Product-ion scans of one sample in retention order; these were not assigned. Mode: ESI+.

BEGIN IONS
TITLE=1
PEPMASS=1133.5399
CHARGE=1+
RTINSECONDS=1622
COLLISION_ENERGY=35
1101.5452 100
END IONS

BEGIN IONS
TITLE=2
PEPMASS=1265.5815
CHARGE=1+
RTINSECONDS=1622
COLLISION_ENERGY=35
1032.4780 100
380.0688 45
1221.7281 44
775.5101 17
END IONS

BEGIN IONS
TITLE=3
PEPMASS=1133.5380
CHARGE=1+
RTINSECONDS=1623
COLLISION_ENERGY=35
1079.0192 100
END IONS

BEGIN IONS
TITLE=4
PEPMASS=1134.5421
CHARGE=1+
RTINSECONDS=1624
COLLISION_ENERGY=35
1051.5015 100
END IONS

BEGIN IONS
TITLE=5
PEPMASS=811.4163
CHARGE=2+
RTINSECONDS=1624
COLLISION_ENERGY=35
736.5948 100
680.0839 62
666.0555 22
1164.4736 19
722.6465 19
1165.4795 18
737.4330 17
788.0925 15
680.9361 11
1222.4897 10
1221.5076 9
793.1361 8
1065.3776 8
728.0251 6
END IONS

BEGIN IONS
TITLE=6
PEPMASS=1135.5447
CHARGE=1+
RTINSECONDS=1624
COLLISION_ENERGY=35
1014.9292 100
END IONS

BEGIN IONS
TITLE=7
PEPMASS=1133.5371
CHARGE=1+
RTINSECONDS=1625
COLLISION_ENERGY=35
1106.7585 100
1041.6802 24
END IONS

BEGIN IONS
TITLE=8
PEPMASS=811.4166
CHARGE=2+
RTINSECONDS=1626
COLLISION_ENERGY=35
736.5739 100
680.0632 64
737.4193 22
666.4789 18
722.6109 18
788.1114 16
1164.4587 16
680.9406 15
1165.4575 14
665.7630 12
793.4776 12
1222.4420 9
1065.4197 8
1221.4135 7
END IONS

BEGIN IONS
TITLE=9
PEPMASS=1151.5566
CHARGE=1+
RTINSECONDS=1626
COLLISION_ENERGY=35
1107.5770 100
END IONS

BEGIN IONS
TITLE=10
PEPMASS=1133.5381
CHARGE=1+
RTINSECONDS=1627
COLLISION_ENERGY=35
966.1985 100
END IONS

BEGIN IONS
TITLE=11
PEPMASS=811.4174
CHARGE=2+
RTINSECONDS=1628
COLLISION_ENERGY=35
736.5771 100
680.0290 62
666.0753 21
1164.4712 18
722.6358 18
737.4366 16
1165.4725 14
680.9223 13
788.5030 13
1222.4640 9
1221.4415 8
1065.4264 7
793.0122 7
728.0229 6
END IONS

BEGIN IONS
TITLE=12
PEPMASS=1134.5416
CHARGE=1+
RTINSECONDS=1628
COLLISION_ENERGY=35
1102.1311 100
982.8452 35
END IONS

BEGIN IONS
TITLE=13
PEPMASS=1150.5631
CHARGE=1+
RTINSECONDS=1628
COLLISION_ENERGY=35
1116.0479 100
1118.6912 28
988.3997 25
469.1305 19
1079.3401 16
END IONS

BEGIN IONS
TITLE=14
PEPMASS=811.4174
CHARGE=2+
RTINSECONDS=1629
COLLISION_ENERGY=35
736.5492 100
680.4639 51
679.7604 30
666.1840 28
1164.4552 22
737.3894 17
1165.4691 15
788.1530 15
723.0729 13
1222.4845 11
1221.4481 10
1065.4031 10
793.1365 8
722.3784 8
END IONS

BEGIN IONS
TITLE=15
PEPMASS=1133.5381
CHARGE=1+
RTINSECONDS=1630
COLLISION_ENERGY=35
980.7604 100
1041.0502 46
1049.4004 42
END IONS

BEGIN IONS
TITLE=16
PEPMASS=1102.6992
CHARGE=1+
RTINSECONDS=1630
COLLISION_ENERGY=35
665.1757 100
666.3298 94
1084.4617 34
648.4095 25
647.3120 24
485.3585 21
486.3079 19
1044.0942 14
891.5006 11
607.3352 10
892.5425 10
1044.7048 9
1083.4453 8
989.3862 8
END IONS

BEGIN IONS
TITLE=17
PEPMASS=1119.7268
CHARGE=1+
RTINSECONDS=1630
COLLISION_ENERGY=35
597.0906 100
743.2727 73
1081.1104 63
562.2896 54
909.5098 41
757.7050 39
508.3604 32
660.7815 32
END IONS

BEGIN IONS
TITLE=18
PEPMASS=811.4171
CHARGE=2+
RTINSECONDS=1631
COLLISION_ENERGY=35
736.5595 100
680.0394 66
1164.5166 21
737.4551 16
680.9304 16
666.5298 15
788.0839 14
722.6144 14
1165.4749 13
665.8234 12
1221.4539 11
1065.4478 7
1222.5481 7
793.3984 7
END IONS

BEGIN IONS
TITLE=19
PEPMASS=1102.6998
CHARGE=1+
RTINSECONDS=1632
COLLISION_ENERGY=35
665.2288 100
666.2842 84
1084.4259 46
486.2468 27
1044.3948 26
648.0915 24
485.2745 21
647.2744 16
339.2664 14
487.2701 9
607.1564 9
608.2079 8
989.2292 8
504.1462 7
END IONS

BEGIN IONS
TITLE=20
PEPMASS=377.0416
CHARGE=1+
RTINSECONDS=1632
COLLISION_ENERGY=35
308.9232 100
307.9211 47
END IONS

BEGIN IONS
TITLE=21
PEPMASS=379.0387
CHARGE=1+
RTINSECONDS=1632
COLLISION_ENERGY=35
309.9724 100
310.9341 63
END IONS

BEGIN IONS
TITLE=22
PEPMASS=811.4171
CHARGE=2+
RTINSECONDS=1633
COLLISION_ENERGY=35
736.9788 100
680.0859 96
736.2520 60
666.0891 36
1165.4532 25
1164.4717 24
722.6302 23
680.9854 19
788.6162 16
1222.5195 14
1221.4993 13
727.8231 12
1065.3807 12
1066.2794 11
END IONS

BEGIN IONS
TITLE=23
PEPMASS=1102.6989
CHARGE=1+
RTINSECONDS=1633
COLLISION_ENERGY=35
666.3033 100
665.1558 92
1084.5522 49
648.3249 28
486.2196 27
1044.4279 26
647.2968 25
485.3276 22
607.2566 16
1083.7903 11
892.3088 10
608.3483 10
989.3414 9
971.3152 8
END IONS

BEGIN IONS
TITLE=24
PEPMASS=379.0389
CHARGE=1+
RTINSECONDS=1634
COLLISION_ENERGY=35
310.9581 100
309.9935 62
END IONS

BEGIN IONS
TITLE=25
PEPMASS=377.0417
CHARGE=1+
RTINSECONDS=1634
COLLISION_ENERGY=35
308.9353 100
307.9353 58
END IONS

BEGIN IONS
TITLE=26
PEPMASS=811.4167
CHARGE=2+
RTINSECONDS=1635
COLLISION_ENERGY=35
736.5533 100
680.0630 57
666.0635 21
1164.4309 20
722.6073 19
737.4490 16
788.1060 15
680.9122 14
1165.5109 13
1221.4678 8
1065.3848 8
1222.4719 7
728.0255 6
1066.3861 5
END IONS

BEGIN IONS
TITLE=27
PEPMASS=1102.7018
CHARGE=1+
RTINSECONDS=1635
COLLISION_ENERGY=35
666.2654 100
665.2634 67
1084.6086 39
648.1771 32
1044.3630 21
485.2482 18
486.3195 15
647.1633 14
989.5405 8
892.3535 8
1083.8477 7
608.3038 7
339.0161 6
893.1729 6
END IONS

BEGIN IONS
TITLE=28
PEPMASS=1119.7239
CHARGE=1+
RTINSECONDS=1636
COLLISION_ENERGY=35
943.3765 100
512.1272 36
END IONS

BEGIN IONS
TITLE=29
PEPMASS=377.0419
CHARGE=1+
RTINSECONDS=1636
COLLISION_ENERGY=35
309.0022 100
307.9978 50
END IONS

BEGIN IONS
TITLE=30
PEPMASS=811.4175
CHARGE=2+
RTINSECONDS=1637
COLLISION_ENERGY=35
736.5616 100
680.0258 68
737.4154 25
1164.4768 23
788.1378 18
680.9408 16
1165.4313 13
723.0585 13
666.4219 12
1065.4221 12
793.4775 11
1222.5281 10
1221.4637 10
665.7355 9
END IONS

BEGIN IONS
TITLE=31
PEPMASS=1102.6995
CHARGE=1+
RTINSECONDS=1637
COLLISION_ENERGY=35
666.2810 100
665.1705 65
1084.3823 51
648.2373 25
486.2037 23
647.2529 22
485.2439 22
1044.5520 21
1043.8206 13
893.2635 9
339.1606 9
892.2513 9
608.2793 8
607.2417 8
END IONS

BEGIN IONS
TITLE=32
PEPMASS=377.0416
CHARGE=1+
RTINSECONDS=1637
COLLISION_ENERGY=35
308.9982 100
308.0098 79
END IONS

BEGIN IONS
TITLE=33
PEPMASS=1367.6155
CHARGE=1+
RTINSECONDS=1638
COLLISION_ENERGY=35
955.2411 100
606.4146 16
END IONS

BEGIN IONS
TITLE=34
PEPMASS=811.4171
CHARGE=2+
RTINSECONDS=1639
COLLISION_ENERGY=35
736.5966 100
680.1028 62
666.0412 23
1164.4623 20
737.4484 18
722.9763 17
1165.4862 17
680.8937 16
788.1693 15
1065.4438 12
1222.4246 11
1221.4529 10
722.3268 9
1066.4919 7
END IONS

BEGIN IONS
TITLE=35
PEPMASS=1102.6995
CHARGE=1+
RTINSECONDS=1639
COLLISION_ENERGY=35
666.2650 100
665.2277 66
1084.6064 39
648.3331 24
647.3647 22
486.2622 20
485.2296 17
1044.5692 14
608.2345 13
339.0438 9
487.1685 9
1043.9014 9
607.3237 9
892.1953 8
END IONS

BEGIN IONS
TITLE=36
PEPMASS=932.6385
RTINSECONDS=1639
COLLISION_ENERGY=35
860.8765 100
898.4901 91
899.1749 61
837.3334 55
747.5062 30
896.4476 27
799.7787 27
861.7378 24
766.1418 19
828.0171 19
851.9263 18
884.5787 15
899.8889 15
823.4711 14
END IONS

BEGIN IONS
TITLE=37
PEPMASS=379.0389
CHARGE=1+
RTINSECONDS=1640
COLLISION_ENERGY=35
309.8815 100
310.9431 100
END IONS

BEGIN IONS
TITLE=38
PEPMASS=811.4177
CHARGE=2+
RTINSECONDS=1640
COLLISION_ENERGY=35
736.5695 100
679.7625 41
680.4617 38
666.0898 22
722.6511 22
1164.4817 21
788.1215 17
737.4606 16
1165.5100 14
1065.3679 10
1221.4595 9
793.5425 9
1222.4346 8
728.1444 5
END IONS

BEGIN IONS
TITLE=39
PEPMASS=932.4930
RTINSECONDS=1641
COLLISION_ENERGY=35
860.8912 100
898.5416 90
799.4224 38
837.3203 28
884.3736 28
747.2568 19
896.8745 17
899.3842 17
892.4916 13
827.4708 13
879.8103 13
851.1647 13
790.0140 13
767.0760 12
END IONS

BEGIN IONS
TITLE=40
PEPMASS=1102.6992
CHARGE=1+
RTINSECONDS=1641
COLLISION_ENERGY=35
666.3303 100
665.2084 85
1084.6558 35
648.3077 33
485.4312 27
486.2660 25
647.2039 22
1083.9751 21
892.3175 16
1044.2869 14
487.3681 13
608.1460 11
893.2549 11
607.1693 10
END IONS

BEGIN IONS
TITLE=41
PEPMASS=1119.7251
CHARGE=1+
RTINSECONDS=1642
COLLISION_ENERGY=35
784.3907 100
967.2321 60
END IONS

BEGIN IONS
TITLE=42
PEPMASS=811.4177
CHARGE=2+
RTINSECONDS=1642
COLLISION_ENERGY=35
736.5818 100
680.0496 63
666.0955 22
1164.4813 20
722.6280 18
737.4410 17
1165.4508 14
788.5375 11
680.9916 10
1221.4321 10
1222.4452 9
787.7726 9
1065.4128 8
727.8765 7
END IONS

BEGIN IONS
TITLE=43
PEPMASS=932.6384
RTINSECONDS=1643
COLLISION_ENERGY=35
898.6371 100
861.0364 59
837.1025 26
899.4729 21
747.4223 21
799.4278 18
859.8758 17
827.9548 15
766.5971 14
866.0209 13
804.0340 10
795.0048 10
748.2131 10
896.5876 9
END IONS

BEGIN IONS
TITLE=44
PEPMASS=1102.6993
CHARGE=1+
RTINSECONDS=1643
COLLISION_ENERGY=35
666.3375 100
665.2617 76
1084.4307 55
648.2692 31
486.2585 25
1044.3816 24
485.2687 24
647.1617 16
608.3577 11
339.0882 9
989.3755 7
971.5276 7
504.3203 7
893.3802 6
END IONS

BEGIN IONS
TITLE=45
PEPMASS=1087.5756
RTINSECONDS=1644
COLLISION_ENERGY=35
898.4058 100
906.0171 67
784.4135 62
852.4882 61
917.5228 60
1065.8000 56
1069.7522 48
955.6086 39
665.5681 39
470.9466 37
766.5618 34
837.2089 33
894.2478 29
647.2545 28
END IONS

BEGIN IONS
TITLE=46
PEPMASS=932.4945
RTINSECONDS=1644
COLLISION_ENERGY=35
898.9026 100
860.8696 89
898.2403 84
837.4478 59
884.5117 48
766.5643 37
747.6438 37
799.3959 35
880.1122 29
859.9766 22
892.8065 21
830.8487 21
866.3129 18
827.7731 16
END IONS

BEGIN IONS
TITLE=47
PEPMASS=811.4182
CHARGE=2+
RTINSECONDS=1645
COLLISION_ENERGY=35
736.5786 100
680.0078 68
666.0715 21
1164.4617 18
788.1210 17
722.6561 17
680.9514 15
737.4422 14
1165.4646 13
1065.3818 10
1222.5117 9
1221.4611 8
793.8846 7
789.0004 7
END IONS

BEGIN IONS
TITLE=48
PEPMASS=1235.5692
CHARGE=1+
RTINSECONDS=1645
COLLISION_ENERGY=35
843.1581 100
575.3357 59
END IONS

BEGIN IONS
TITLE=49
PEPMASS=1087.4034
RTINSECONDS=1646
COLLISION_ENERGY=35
898.6423 100
917.5854 44
860.9098 27
861.6460 22
837.4183 20
1028.8959 20
766.6279 20
865.5190 16
1021.6990 16
918.4091 12
851.7336 11
1056.8291 11
1004.0276 11
821.9254 11
END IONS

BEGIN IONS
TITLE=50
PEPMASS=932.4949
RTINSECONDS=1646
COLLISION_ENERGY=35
860.9061 100
898.3388 67
899.0281 52
896.9290 31
766.3438 31
892.5776 29
836.9587 28
799.3979 23
714.8966 20
911.7986 19
865.6832 16
837.6638 15
560.0998 15
852.0273 14
END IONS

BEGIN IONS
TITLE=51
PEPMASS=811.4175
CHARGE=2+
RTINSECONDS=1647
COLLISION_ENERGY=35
736.5590 100
680.4824 50
679.7186 35
666.1155 24
1164.4863 19
722.6420 17
1165.4612 16
788.1309 16
737.4308 15
1065.3263 9
1221.4495 9
1222.4556 8
1066.3792 7
728.0129 6
END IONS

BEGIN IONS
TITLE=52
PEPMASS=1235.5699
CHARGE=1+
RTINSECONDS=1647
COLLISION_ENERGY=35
1158.8694 100
890.3408 76
707.1554 64
606.5350 55
END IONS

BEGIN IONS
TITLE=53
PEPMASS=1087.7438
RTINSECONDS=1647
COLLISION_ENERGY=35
898.8744 100
860.8840 43
898.2190 40
828.2203 39
1022.3866 34
1037.8813 32
879.7234 27
1013.2604 25
980.5151 22
836.9413 22
918.4745 21
892.3723 20
1021.2186 20
842.1489 19
END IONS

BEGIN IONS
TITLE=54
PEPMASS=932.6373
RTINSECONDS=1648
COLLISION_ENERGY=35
898.8220 100
860.8526 40
837.1954 23
799.3631 21
860.0596 16
896.6945 14
861.6561 10
714.4767 10
800.2137 9
911.5640 8
851.5673 8
880.1372 7
747.3128 7
765.9724 7
END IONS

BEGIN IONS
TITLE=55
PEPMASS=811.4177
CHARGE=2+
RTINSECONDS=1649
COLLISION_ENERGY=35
736.6009 100
680.0820 62
737.5003 19
1164.4917 17
788.0338 16
680.8832 16
666.4591 16
723.0945 15
1165.4871 15
1222.4287 10
722.3548 9
665.8322 9
1065.4119 9
1221.4305 8
END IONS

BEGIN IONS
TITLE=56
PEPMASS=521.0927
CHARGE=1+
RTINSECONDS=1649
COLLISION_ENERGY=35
345.1187 100
END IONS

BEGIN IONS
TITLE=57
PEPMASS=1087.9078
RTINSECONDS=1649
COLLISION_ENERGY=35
898.5753 100
860.7227 50
917.5310 34
866.0061 18
979.5204 16
837.1774 13
1052.0175 13
965.6008 12
899.7301 12
1028.5659 11
985.3840 11
1052.6516 10
828.2313 10
1042.3350 9
END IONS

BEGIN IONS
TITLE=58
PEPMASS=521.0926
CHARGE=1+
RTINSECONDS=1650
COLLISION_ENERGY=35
345.0964 100
END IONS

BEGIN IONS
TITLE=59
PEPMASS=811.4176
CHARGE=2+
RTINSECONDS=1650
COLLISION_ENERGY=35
736.5636 100
680.5287 45
679.8302 40
666.0726 24
1164.4658 19
722.6328 18
737.4343 16
1165.5002 15
1221.5156 13
788.4734 9
1065.4255 9
793.1682 8
1222.5012 7
787.7999 7
END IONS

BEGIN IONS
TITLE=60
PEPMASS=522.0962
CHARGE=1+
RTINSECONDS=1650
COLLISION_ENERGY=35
345.0961 100
346.0781 79
END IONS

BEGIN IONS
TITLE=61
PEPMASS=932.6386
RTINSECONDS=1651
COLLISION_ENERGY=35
898.6972 100
861.0241 52
837.1594 21
865.5148 14
896.7197 13
747.3965 12
899.6044 12
884.8065 11
799.5381 11
892.5251 10
861.7515 10
837.9482 10
714.4675 10
859.7477 9
END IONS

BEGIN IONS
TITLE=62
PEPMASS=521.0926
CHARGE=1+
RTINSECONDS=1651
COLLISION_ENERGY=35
345.0316 100
END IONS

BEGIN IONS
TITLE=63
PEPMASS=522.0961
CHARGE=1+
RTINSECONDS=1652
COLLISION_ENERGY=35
345.0892 100
346.0560 80
END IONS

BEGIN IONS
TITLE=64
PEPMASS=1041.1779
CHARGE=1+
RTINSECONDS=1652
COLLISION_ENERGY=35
477.5442 100
619.4421 73
END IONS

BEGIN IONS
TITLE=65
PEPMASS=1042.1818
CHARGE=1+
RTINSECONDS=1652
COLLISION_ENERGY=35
1016.3043 100
879.5343 79
782.0845 72
603.6708 59
1024.1326 52
478.1466 52
495.0830 49
743.5653 47
504.3469 38
465.3721 38
900.9717 35
865.7964 31
619.3268 26
569.8344 24
END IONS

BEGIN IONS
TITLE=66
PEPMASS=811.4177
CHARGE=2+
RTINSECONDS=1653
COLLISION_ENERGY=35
736.5794 100
680.0138 67
666.0967 21
1164.4681 19
788.0974 19
737.4253 16
1165.4652 15
723.0110 13
680.9271 11
1221.4736 11
1065.3904 10
1222.4476 9
793.5309 7
722.3336 7
END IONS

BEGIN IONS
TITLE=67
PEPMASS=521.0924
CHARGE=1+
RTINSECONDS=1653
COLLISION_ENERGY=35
345.0515 100
END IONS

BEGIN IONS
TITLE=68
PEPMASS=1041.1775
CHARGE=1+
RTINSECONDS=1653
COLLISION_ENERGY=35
954.8083 100
865.5618 72
675.0897 49
935.3098 39
582.0533 34
991.4447 31
END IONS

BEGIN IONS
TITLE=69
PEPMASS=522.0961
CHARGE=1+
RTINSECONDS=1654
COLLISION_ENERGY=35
345.1299 100
346.1151 66
END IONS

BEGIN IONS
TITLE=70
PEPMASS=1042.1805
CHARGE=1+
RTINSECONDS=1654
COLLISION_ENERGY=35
507.6956 100
834.3920 68
864.4779 49
861.1344 42
542.2736 38
662.8057 36
880.0353 36
868.0662 29
END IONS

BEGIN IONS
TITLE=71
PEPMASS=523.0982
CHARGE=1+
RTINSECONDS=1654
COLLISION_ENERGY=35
347.0709 100
345.0917 48
346.1010 47
END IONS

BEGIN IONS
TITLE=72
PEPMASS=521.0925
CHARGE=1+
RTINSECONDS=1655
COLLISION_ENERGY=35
345.1014 100
END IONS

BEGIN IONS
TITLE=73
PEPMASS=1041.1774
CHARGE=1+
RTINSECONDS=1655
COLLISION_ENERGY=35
924.0128 100
700.3320 82
661.7851 75
END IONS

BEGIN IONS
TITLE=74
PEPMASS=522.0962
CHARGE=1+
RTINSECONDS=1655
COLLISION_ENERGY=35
345.0500 100
346.0761 66
END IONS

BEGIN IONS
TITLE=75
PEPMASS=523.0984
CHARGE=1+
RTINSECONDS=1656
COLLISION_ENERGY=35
347.0702 100
346.0932 88
345.0795 63
END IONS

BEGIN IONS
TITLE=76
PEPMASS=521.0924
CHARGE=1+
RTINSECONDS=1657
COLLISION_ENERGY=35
345.0682 100
END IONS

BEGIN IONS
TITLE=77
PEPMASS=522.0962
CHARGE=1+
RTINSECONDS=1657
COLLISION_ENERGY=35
345.0468 100
346.0502 65
END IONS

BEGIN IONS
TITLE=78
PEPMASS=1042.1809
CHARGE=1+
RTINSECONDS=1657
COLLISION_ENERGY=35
489.5276 100
880.2882 94
660.2068 56
END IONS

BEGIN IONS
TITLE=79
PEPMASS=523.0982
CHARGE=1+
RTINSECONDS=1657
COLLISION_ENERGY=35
346.0589 100
347.0445 59
345.0801 55
END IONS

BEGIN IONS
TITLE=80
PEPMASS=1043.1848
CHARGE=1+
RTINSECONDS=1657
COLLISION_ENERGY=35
535.4901 100
END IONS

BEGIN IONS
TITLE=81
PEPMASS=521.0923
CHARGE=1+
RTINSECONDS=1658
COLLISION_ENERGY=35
345.0282 100
END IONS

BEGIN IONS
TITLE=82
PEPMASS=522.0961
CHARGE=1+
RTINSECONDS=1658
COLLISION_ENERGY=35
345.1467 100
346.0789 76
END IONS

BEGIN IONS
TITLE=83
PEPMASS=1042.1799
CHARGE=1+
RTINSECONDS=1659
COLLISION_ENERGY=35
995.6228 100
991.3241 41
997.2515 39
555.1932 35
736.3850 20
END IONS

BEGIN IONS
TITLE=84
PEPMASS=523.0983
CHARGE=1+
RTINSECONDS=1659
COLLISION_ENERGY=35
346.0634 100
347.0490 62
345.0422 57
END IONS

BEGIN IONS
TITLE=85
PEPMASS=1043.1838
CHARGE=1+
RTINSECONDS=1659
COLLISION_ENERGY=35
707.1929 100
982.8165 44
502.1020 30
END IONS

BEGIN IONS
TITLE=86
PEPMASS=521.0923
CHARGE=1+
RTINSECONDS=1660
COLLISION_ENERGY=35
345.0549 100
END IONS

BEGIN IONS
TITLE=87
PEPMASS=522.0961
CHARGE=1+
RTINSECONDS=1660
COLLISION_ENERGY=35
345.0378 100
346.0681 92
END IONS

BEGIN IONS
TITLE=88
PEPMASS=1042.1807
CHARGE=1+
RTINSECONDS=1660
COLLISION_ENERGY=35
343.3552 100
657.2115 66
705.3244 57
879.8411 45
END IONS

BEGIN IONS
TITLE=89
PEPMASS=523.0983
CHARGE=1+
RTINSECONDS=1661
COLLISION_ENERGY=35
347.0582 100
346.0707 93
345.0364 64
END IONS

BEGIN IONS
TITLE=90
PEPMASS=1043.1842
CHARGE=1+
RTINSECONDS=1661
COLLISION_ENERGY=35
578.3547 100
723.5662 82
833.0952 60
867.0135 55
1015.6746 34
607.0720 34
END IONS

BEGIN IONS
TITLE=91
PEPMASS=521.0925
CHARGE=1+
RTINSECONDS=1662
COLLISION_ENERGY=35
345.0054 100
END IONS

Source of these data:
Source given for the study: Spinacia oleracea
Acquired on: LTQ-FT (Thermo Fisher Scientific)
Run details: tissue: leaf; cultivar: Nihon; treatment: UV cut film
